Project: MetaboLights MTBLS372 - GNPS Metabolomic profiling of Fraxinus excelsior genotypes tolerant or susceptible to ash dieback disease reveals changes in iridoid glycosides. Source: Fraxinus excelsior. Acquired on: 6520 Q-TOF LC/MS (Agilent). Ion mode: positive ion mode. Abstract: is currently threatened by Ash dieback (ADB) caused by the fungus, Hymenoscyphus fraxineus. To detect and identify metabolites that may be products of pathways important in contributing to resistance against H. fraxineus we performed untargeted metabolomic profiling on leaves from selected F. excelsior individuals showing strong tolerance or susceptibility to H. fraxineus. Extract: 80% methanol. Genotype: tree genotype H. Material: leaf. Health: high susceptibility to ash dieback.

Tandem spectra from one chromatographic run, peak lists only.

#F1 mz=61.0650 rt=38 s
40.2334  6
40.4945  74
40.5520  6
41.0338  13
43.0527  100
43.5147  8
54.5862  4
56.7305  4

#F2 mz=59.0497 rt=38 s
40.4946  11
40.5397  1
42.0361  5
43.0334  2
43.0501  2
59.0493  100

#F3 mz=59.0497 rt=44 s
40.4975  4
41.0392  16
41.0775  2
42.0334  8
42.1787  1
43.0524  5
59.0496  100

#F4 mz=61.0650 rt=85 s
40.4968  100
41.0131  55
41.0428  30
43.0503  22
44.0182  10
47.0173  10
47.1910  7

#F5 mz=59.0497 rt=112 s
40.4932  11
41.0043  4
41.0392  15
43.0203  4
43.0527  2
43.0671  1
59.0502  100

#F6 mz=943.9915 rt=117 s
82.9402  7
136.0612  41
137.0655  41
268.8843  5
331.7667  7
369.9767  12
530.4936  10
809.0144  9
926.3940  5
943.9811  100

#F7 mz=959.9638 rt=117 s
40.9610  100
152.1042  6
410.3056  10
528.7139  6
624.4764  8
636.6423  28
679.2347  12
720.2841  6
744.1531  5
790.1439  11

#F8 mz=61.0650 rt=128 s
40.4938  65
41.0381  32
41.0933  4
43.0551  100
43.0915  7
43.1180  5
44.0138  23
44.0399  5
49.0402  3
56.9672  3

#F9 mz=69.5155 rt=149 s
41.0371  7
42.0343  13
42.0537  5
43.0194  16
43.0529  8
49.0022  43
54.9875  5
55.0553  100
55.1083  4
56.9679  4

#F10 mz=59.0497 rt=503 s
40.4946  19
40.5266  2
41.0384  12
41.2511  1
42.0397  3
43.0539  6
44.0247  6
59.0507  100

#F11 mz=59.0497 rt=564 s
40.4931  18
41.4264  1
42.0363  4
43.0355  8
45.0121  2
48.9986  3
59.0495  100

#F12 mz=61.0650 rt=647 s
40.4931  100
40.5379  8
40.9662  14
43.0604  57
43.0811  6
44.0576  49
45.0481  9
50.1841  6
50.9812  35
51.1632  6
